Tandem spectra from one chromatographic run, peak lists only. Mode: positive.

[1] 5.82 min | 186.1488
[
186.1490=100
169.1225=3
154.1227=33
137.0961=92
136.1122=9
134.0964=14
124.1122=4
119.0856=50
112.1121=6
112.0757=2
111.0805=2
109.1012=79
109.0648=3
107.0855=2
100.0757=5
95.0855=71
95.0492=3
93.0699=21
91.0542=21
86.0601=3
81.0701=5
79.0544=4
]

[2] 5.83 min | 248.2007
[
248.2008=100
230.1902=5
230.1539=2
230.1178=2
230.0828=1
206.1176=2
169.1006=1
166.1227=9
135.0805=43
133.0652=1
132.0811=4
131.0862=1
125.0905=1
124.0873=1
117.0701=1
114.1276=6
107.0854=2
105.0699=1
93.0599=1
91.0543=5
]

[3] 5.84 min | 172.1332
[
172.1335=3
155.1067=16
148.9772=3
137.0962=6
119.0856=9
111.0805=4
109.1012=100
95.0856=6
93.0699=3
91.0543=3
87.0441=10
83.0857=5
81.0700=5
]

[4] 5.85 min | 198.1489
[
198.1490=100
181.1225=4
180.1384=13
170.1539=18
163.1122=10
153.1274=37
152.1436=77
145.1014=9
135.1169=89
128.1434=3
121.1011=7
119.0855=3
114.0914=9
111.1168=11
111.0804=10
109.1013=7
107.0856=34
100.0759=8
97.0648=23
96.0807=4
95.0856=13
93.0700=23
91.0542=3
86.0602=6
85.0649=3
83.0857=10
83.0494=5
81.0701=16
79.0544=12
]

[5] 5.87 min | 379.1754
[
379.1747=100
361.1654=59
361.1271=16
343.1544=37
333.1699=24
333.1328=13
325.1440=14
319.1541=16
315.1587=46
315.1228=15
301.1436=14
297.1476=23
287.1639=21
283.1325=13
273.1496=12
271.1689=15
269.1534=24
269.1183=14
259.1694=12
255.1393=20
253.1587=11
243.1387=15
241.1225=15
227.1435=16
213.1280=18
199.1120=14
189.0913=14
187.1117=14
183.1173=12
173.0966=12
171.1170=16
159.0811=11
157.1012=16
143.0863=11
135.0807=15
107.0855=13
]

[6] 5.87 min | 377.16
[
377.1574=100
359.1871=13
359.1491=40
341.1747=15
341.1382=25
331.1534=32
317.1377=12
315.1592=11
313.1775=12
313.1426=29
303.1595=11
299.1271=10
295.1318=12
285.1484=25
271.1322=20
269.1530=14
267.1385=19
257.1169=11
243.1382=13
241.1583=6
239.1432=11
239.1053=6
229.1217=11
225.1276=6
217.1227=9
201.0911=11
183.1167=10
173.0963=14
171.1167=10
169.1018=6
161.0962=10
157.1014=15
149.0963=6
135.0804=13
105.0699=12
89.0597=17
]

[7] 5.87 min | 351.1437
[
351.1425=100
333.1699=31
333.1333=37
315.1592=35
315.1220=16
305.1742=16
305.1379=31
287.1637=33
287.1277=32
277.1432=17
273.1479=16
269.1533=21
269.1172=14
259.1336=29
245.1536=16
245.1168=19
243.1386=18
241.1221=14
231.1387=16
227.1435=18
213.1276=19
203.1073=14
199.1118=15
189.1275=14
185.0963=15
183.1172=16
173.1331=14
173.0963=15
171.1167=22
159.1170=18
157.1014=14
145.1011=15
133.1015=20
119.0856=18
113.0599=15
107.0857=18
]

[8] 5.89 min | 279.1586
[
279.1587=49
261.1482=75
261.1122=17
243.1384=9
243.1008=8
233.1527=18
233.1170=14
229.1221=8
219.1383=11
219.1021=10
219.0576=10
215.1421=8
215.1067=14
205.1227=8
201.1273=16
187.1114=13
177.0908=10
175.1119=9
173.1325=16
173.0961=12
163.0756=10
159.1169=11
157.0858=22
155.0705=16
149.0239=17
145.1011=10
139.0754=100
133.1015=9
131.0857=10
123.0805=98
111.0806=10
109.0647=10
107.0855=10
107.0491=11
105.0697=8
95.0855=30
]

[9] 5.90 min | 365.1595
[
365.1581=100
347.1866=38
347.1483=66
329.1747=34
329.1378=45
319.1540=44
305.1375=27
301.1785=25
301.1430=79
287.1270=20
283.1685=17
283.1322=43
273.1482=33
259.1328=24
255.1377=32
245.1167=18
241.1208=28
231.1384=25
229.1227=19
227.1434=21
227.1068=18
217.1223=22
213.1273=30
211.1489=18
203.1064=18
185.1326=17
173.1326=18
173.0961=28
171.1167=19
161.0962=18
159.1167=20
157.1010=24
145.1011=17
123.0803=19
119.0856=26
107.0855=17
]

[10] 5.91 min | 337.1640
[
337.1640=100
319.1538=50
319.1161=16
301.1431=36
291.1587=27
283.1329=12
273.1487=43
259.1329=16
255.1381=22
249.1472=17
245.1536=24
245.1174=12
231.1377=24
227.1436=18
217.1229=17
215.1075=12
213.1277=21
203.1074=12
199.1483=13
199.1120=14
189.1278=14
187.1121=15
185.1325=18
177.0910=14
173.1331=13
173.0968=18
171.1172=16
161.0963=12
159.1173=19
157.1015=18
147.1170=13
145.1014=18
133.1012=14
121.0649=14
119.0858=16
107.0856=15
]

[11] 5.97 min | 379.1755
[
379.1731=100
361.1652=68
361.1281=23
343.1544=47
333.1705=24
333.1325=19
325.1433=18
315.1581=61
315.1213=22
301.1429=22
297.1479=36
287.1634=28
273.1483=20
269.1531=32
257.1166=16
255.1385=40
251.1439=16
241.1223=23
231.1378=16
227.1427=19
215.1069=17
213.1279=18
201.1273=19
199.1117=16
197.1324=15
185.1324=19
185.0970=16
171.1168=21
161.0959=17
159.1169=19
157.1011=24
145.1014=16
135.0804=16
133.1012=17
119.0856=16
109.0649=26
]

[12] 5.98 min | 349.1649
[
349.1642=100
331.1897=15
331.1545=49
331.1154=13
313.1428=26
303.1589=38
289.1446=16
285.1485=49
271.1333=20
267.1380=21
257.1525=26
257.1183=13
243.1387=21
241.1217=14
239.1433=20
229.1226=19
225.1279=13
215.1073=15
213.1275=16
211.1485=13
211.1124=14
203.1071=13
201.1279=14
199.1118=13
197.1327=20
185.1323=15
185.0963=14
183.1171=14
173.0966=13
171.1175=13
159.1170=14
157.1014=20
145.1014=17
123.0808=14
109.0650=14
107.0858=15
]

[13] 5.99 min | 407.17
[
407.1668=48
389.1986=11
389.1559=14
371.1876=6
371.1482=13
361.1632=13
343.1913=8
343.1549=12
325.1795=6
325.1426=11
315.1594=6
301.1436=7
287.1274=7
283.1711=8
283.1334=7
271.1691=5
269.1537=6
255.1376=8
241.1220=6
237.1277=6
213.1269=4
199.1117=7
195.1181=4
187.1123=6
177.1117=11
173.0960=7
171.1169=7
159.0808=4
145.1011=6
133.0861=63
107.0855=7
99.0807=13
99.0442=7
89.0598=100
87.0442=13
81.0698=12
]

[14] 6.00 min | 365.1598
[
365.1583=100
347.1860=29
347.1486=65
329.1750=26
329.1374=40
319.1537=43
301.1787=29
301.1431=64
287.1278=23
283.1685=18
283.1321=25
273.1486=31
259.1327=27
255.1377=34
245.1540=17
243.1382=17
241.1226=26
217.1224=23
213.1275=22
203.1063=21
199.1116=24
189.0912=24
185.1323=19
185.0962=18
173.0963=19
171.1169=27
159.1168=18
157.1013=24
145.1012=17
135.0808=17
133.1014=18
121.1015=20
107.0856=18
105.0701=18
99.0443=25
93.0699=18
]

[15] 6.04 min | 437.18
[
437.1752=29
419.1703=18
401.1585=12
391.1747=11
383.1872=6
377.1585=6
373.2024=9
373.1628=12
359.1479=5
355.1913=6
355.1536=12
327.1591=16
324.0616=14
313.1808=6
285.1472=6
281.1535=5
255.1376=6
241.1216=5
199.1122=5
195.1220=5
177.1121=17
173.0965=5
145.1012=5
143.1069=5
133.0860=65
123.0808=6
121.1016=5
121.0655=6
119.0855=6
109.0647=6
107.0854=11
99.0803=11
95.0487=5
89.0598=100
87.0440=11
81.0698=12
]

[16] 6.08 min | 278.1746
[
278.1747=100
232.1703=2
170.1175=18
153.0910=4
152.1071=10
135.0802=2
126.0916=3
125.0962=2
124.1119=2
111.0439=2
110.0602=3
109.0648=30
107.0855=7
81.0700=56
79.0544=10
]

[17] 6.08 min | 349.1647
[
349.1638=100
331.1903=13
331.1541=54
313.1797=15
313.1423=28
303.1588=37
303.1227=12
289.2275=27
289.1426=14
287.1622=13
285.1479=37
271.1327=18
267.1377=20
257.1532=31
243.1382=29
241.1582=13
239.1428=15
225.1275=14
219.0648=23
215.1433=17
215.1066=13
211.1484=16
201.0909=14
199.1119=14
196.0966=12
183.1169=13
173.1324=14
173.0962=18
171.1168=21
164.0704=17
159.1170=12
157.1013=18
145.1008=19
143.0856=12
119.0857=16
105.0700=13
]

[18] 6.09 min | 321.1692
[
321.1689=100
303.1589=64
303.1222=27
285.1484=30
275.1642=21
275.1286=19
261.1486=19
259.1686=15
257.1541=36
257.1173=16
243.1373=19
239.1430=13
229.1591=13
229.1219=21
225.1264=12
215.1430=16
203.1071=12
201.1274=13
197.1324=14
189.0908=13
187.1120=16
183.1173=14
177.0910=12
175.1122=14
173.1331=14
173.0962=18
171.1169=20
169.1013=14
159.1169=17
159.0800=12
157.1019=23
145.1013=20
133.1012=18
131.0857=16
119.0859=15
107.0855=16
]

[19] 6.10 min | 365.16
[
365.1578=100
347.1863=27
347.1491=67
329.1751=22
329.1373=41
319.1910=17
319.1539=36
305.1379=18
301.1785=18
301.1427=50
287.1273=18
283.1690=19
283.1328=25
273.1480=26
259.1330=19
257.1534=16
255.1383=33
241.1222=25
217.1231=14
213.1275=18
211.1487=14
203.1071=15
199.1123=14
187.1116=15
185.1324=19
171.1170=14
159.1170=13
157.1011=20
147.1168=13
145.1013=14
133.1013=15
123.0807=13
119.0858=17
109.0650=15
107.0856=18
95.0491=14
]

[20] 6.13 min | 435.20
[
417.1942=100
417.1523=97
399.1803=45
389.1997=38
381.1682=38
375.1801=28
373.1631=28
371.1860=71
371.1462=43
353.1748=70
353.1374=28
329.1374=41
325.1789=62
325.1443=51
311.1632=39
283.1311=35
265.1220=32
251.1438=30
223.1126=34
211.1132=31
203.1069=28
187.1122=35
185.0967=32
183.1165=29
173.0957=35
169.1010=41
157.1008=33
145.1009=45
137.0961=28
133.1010=32
123.0804=31
109.0648=27
107.0856=68
105.0701=65
93.0697=29
83.0494=36
]

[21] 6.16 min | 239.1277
[
239.1274=55
221.1175=72
203.1066=30
197.1173=28
193.1226=15
181.0859=18
179.1067=78
175.1122=15
163.0754=35
161.0962=39
155.1068=19
153.0911=25
151.1117=17
139.0753=34
137.0961=98
135.0807=13
133.1010=15
125.0961=100
123.0802=3
123.0440=8
121.0648=25
119.0858=13
113.0962=16
111.0803=7
111.0440=15
109.1013=19
109.0649=13
107.0856=46
97.0649=38
95.0855=40
93.0700=13
91.0540=3
89.0597=9
85.0285=92
83.0492=16
81.0700=6
]

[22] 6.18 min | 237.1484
[
237.1486=100
219.1384=10
201.1271=3
191.1434=3
191.1067=3
181.0860=15
177.1275=12
177.0912=2
173.1334=3
163.0754=11
161.0962=3
159.1170=31
151.0755=2
149.0961=3
144.0932=2
139.0756=4
137.0596=6
135.1170=3
135.0806=6
133.1012=4
131.0856=5
123.0804=2
121.1011=3
121.0650=5
119.0854=3
117.0698=3
111.0207=3
109.0649=5
107.0853=3
105.0699=3
99.0440=4
95.0491=2
93.0698=4
85.0285=2
83.0492=2
81.0700=3
]

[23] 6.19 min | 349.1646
[
349.1638=100
331.1909=15
331.1541=42
331.1180=14
313.1800=14
313.1432=30
303.1588=31
289.1434=17
287.1634=12
285.1835=13
285.1479=42
271.1322=15
267.1378=15
257.1534=23
257.1176=13
243.1370=23
239.1435=13
225.1271=12
213.1272=11
203.1068=14
201.1273=11
197.1324=13
187.1114=12
183.1169=11
173.1322=10
171.1167=14
159.1167=12
159.0799=11
157.1017=19
150.0548=17
133.1011=12
133.0650=12
131.0855=13
122.0601=10
119.0855=15
109.0647=11
]

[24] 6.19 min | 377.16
[
377.1581=100
359.1873=11
359.1493=38
341.1753=12
341.1389=14
331.1916=9
331.1535=25
323.1290=9
315.1581=18
313.1801=12
313.1429=28
303.1219=9
299.1303=8
295.1657=7
295.1324=10
285.1819=6
285.1485=18
269.1537=11
267.1376=12
257.1174=12
239.1645=38
239.1431=7
225.1278=11
199.1120=14
197.1331=9
187.1120=9
183.1177=8
173.0965=12
171.1172=9
167.1432=37
159.1169=11
157.1014=9
129.0547=47
121.1010=10
111.0442=14
83.0491=17
]

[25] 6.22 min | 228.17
[
182.1905=100
84.0809=6
83.0856=3
]

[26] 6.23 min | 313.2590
[
313.2597=100
296.2323=17
279.2061=4
278.2209=2
277.1439=2
254.2116=13
253.2280=10
249.1489=2
236.2016=8
217.1230=2
212.1760=33
209.1328=1
203.1432=2
198.1608=1
195.1494=2
173.0962=2
170.1540=15
161.0960=2
157.1013=1
153.1276=5
152.1433=19
149.0963=1
147.1160=2
143.0859=2
140.1433=2
133.1006=2
131.0854=2
123.0806=2
121.1013=2
109.1010=1
109.0648=4
107.0855=2
97.0647=2
95.0857=2
93.0697=2
81.0702=2
]

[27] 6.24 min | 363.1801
[
363.1798=100
345.1702=41
345.1325=22
327.1589=29
317.1746=28
317.1380=22
303.1580=12
299.2042=17
299.1639=42
299.1273=18
285.1490=12
281.1533=13
271.1695=27
271.1322=14
257.1534=22
253.1585=13
253.1226=12
215.1071=14
211.1485=17
199.1121=13
197.1323=12
187.1115=15
183.1169=12
173.0957=14
173.0810=17
171.1170=16
169.1009=12
161.0960=12
157.1013=18
155.0708=36
133.1011=13
119.0856=15
109.0648=13
87.0441=58
83.0492=13
81.0701=14
]

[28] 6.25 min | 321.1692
[
321.1685=100
303.1586=53
303.1216=21
285.1485=24
285.1158=8
275.1634=26
275.1283=17
261.1483=11
257.1537=33
257.1177=13
243.1382=16
239.1434=12
229.1591=11
229.1224=11
215.1438=11
215.1071=11
211.1135=8
201.1268=14
201.0909=11
191.1063=11
185.1330=10
183.1176=9
175.1115=11
173.1324=15
173.0962=12
171.1174=11
169.1015=10
161.0963=10
159.1170=15
147.0815=9
145.1013=13
133.1015=10
121.0649=6
119.0860=11
107.0857=11
83.0496=10
]

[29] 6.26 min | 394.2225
[
377.1571=5
376.2138=3
376.1769=3
359.1449=5
331.1551=3
313.1425=3
230.1390=30
212.1283=15
165.0913=100
163.1120=3
155.1067=4
154.1229=5
137.0962=28
123.0806=3
119.0858=3
109.1016=3
109.0647=2
107.0857=4
95.0856=28
95.0492=71
93.0699=12
83.0494=3
81.0702=3
]

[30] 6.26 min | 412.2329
[
395.1720=12
394.2245=21
377.1580=24
376.2138=17
359.1488=12
349.1661=9
331.1537=14
313.1432=6
303.1589=7
301.1802=7
285.1480=6
270.1697=71
252.1593=37
230.1389=48
212.1283=17
195.1381=19
177.1272=17
165.0911=100
163.1120=8
156.1022=6
154.1227=6
143.0704=39
137.0960=27
135.1171=6
133.1015=7
115.0753=61
113.0598=6
107.0855=13
99.0444=8
97.0648=21
95.0855=32
95.0491=50
93.0697=12
83.0492=97
81.0702=6
79.0544=14
]

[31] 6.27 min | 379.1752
[
379.1736=100
362.1642=12
361.2026=11
361.1649=43
361.1260=13
343.1546=38
333.1695=32
333.1327=11
325.1443=12
319.1547=16
315.1588=43
297.1822=10
297.1482=22
287.1638=25
287.1274=14
273.1478=18
269.1532=25
259.1328=12
255.1373=24
241.1220=13
227.1430=19
213.1274=19
203.1065=12
199.1109=12
189.0910=12
187.1118=16
171.1174=8
161.0958=12
159.1172=8
157.1013=16
145.1013=19
135.0809=17
133.1010=13
123.0808=14
119.0862=12
107.0856=16
]

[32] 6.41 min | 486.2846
[
486.2852=100
468.2752=27
450.2640=29
447.3467=3
289.1424=7
196.1331=8
189.0909=2
178.1225=7
171.1166=2
161.0959=4
160.1121=9
157.1011=2
145.1010=9
143.0854=4
138.0914=13
133.1011=3
131.0855=3
121.1012=3
120.0809=13
119.0856=4
110.0964=3
109.1010=2
108.0808=3
107.0855=2
105.0698=5
98.0600=7
96.0808=2
95.0855=6
94.0651=5
93.0700=4
91.0543=3
83.0493=3
82.0653=9
81.0700=10
80.0496=7
79.0544=3
]

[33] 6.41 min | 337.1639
[
337.1589=100
319.1533=49
301.1813=16
301.1425=29
291.1586=23
291.1228=19
277.1426=19
273.1476=46
259.1317=14
257.1534=12
255.1390=22
245.1527=21
241.1216=11
231.1368=20
227.1427=16
217.1221=15
213.1268=15
203.1065=16
199.1486=14
187.1112=15
185.1321=16
175.0749=12
173.0960=15
171.1169=13
159.1167=13
157.1012=16
151.0755=13
149.0962=12
147.1164=17
145.1009=17
133.1010=17
123.0806=12
121.1010=12
119.0854=18
107.0854=14
95.0854=16
]

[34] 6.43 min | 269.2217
[
269.2220=48
252.1957=39
251.1275=2
223.1331=2
170.1176=100
153.0909=4
152.1070=23
142.1227=2
135.0803=5
125.0963=4
124.1122=12
107.0856=6
100.1121=28
98.0964=3
97.1014=3
83.0856=7
79.0545=3
]

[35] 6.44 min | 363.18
[
363.1795=100
345.1696=47
345.1335=15
327.1581=26
317.1757=23
317.1378=18
303.1569=19
299.1638=32
299.1277=14
285.1481=18
285.1117=11
281.1535=18
271.1674=19
271.1334=13
257.1534=24
253.1590=15
243.1383=11
239.1431=15
229.1231=12
225.1278=13
217.1224=14
211.1488=11
211.1120=12
199.1121=7
197.1321=7
187.1120=11
183.1174=12
173.1325=7
173.0966=7
171.1170=13
159.1166=12
157.1012=12
145.1016=16
133.1012=12
119.0856=14
109.0648=13
]

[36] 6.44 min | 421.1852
[
421.1839=100
403.1741=33
385.2051=12
385.1632=21
375.1795=22
357.2057=9
357.1693=33
357.1333=9
343.1542=9
339.1961=14
339.1580=22
329.1756=17
321.1480=9
313.1790=8
311.1636=30
311.1286=10
297.1472=23
269.1536=17
241.1231=9
213.1271=8
211.1111=8
209.1319=15
201.1271=8
199.1115=8
183.1171=10
173.0956=8
157.1012=17
147.0808=8
145.1012=10
135.0804=9
133.1009=16
123.0805=18
119.0856=10
109.0650=8
107.0852=10
95.0855=10
]

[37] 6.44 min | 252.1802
[
247.1946=4
235.1897=56
235.1538=20
207.1594=14
193.1439=24
189.1473=4
182.8694=4
175.1334=11
159.1381=19
131.1068=100
126.1519=4
117.0909=96
101.0962=92
99.0801=4
95.0855=4
87.0441=89
83.0857=37
78.9221=3
]

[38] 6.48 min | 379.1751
[
379.1729=100
361.1637=88
343.1914=14
343.1534=49
333.1700=54
325.1811=14
319.1541=16
315.1589=82
301.1430=18
297.1476=58
287.1646=41
283.1331=14
273.1484=22
271.1681=17
269.1527=77
255.1385=23
253.1590=17
251.1425=41
241.1591=15
241.1221=16
231.1378=14
223.1487=26
215.1068=17
213.1284=15
209.1332=16
199.1124=17
189.0917=15
175.0752=15
171.1172=19
161.0961=15
159.1170=20
157.1015=21
145.1012=17
119.0855=17
109.0645=15
107.0857=15
]

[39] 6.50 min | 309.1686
[
309.1673=100
291.1586=76
291.1226=30
273.1483=96
263.1637=33
255.1379=39
249.1115=27
245.1530=69
245.1167=28
231.1375=27
231.1013=26
227.1429=50
217.1230=24
217.0859=28
203.1062=40
191.1066=28
189.0911=30
187.1111=24
185.1323=35
173.1325=25
171.1163=25
165.0912=23
161.0960=30
159.1170=41
157.1013=31
147.0805=24
145.1009=34
133.1009=38
131.0854=24
123.0802=28
121.1011=23
119.0855=30
107.0855=28
105.0699=27
95.0855=32
81.0700=25
]

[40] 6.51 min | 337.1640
[
337.1631=100
319.1911=21
319.1540=63
319.1164=15
301.1431=32
291.1585=33
277.1432=15
273.1484=46
259.1328=29
255.1381=31
245.1534=30
231.1380=24
227.1432=20
217.1229=17
213.1274=18
203.1077=15
191.1067=20
189.1274=18
187.1491=17
175.1120=16
173.1328=17
173.0963=16
171.1172=24
171.0805=16
163.1116=16
161.0961=15
157.1013=24
149.0961=16
147.0805=17
145.1012=27
133.1012=17
123.0803=15
121.1015=15
119.0857=24
109.0648=15
95.0855=16
]

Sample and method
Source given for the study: environmental samples
MS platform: Q Exactive
Preparation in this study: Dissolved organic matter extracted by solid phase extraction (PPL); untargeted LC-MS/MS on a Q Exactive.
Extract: solid phase extraction PPL
Setting: coral reef incubation experiment
Material: coral reef dissolved organic matter (PPL extract)
Title: Coral reef DOM - REACTOME Hawaii 2017
Tags: Coral, Incubation, Marine DOM
Repository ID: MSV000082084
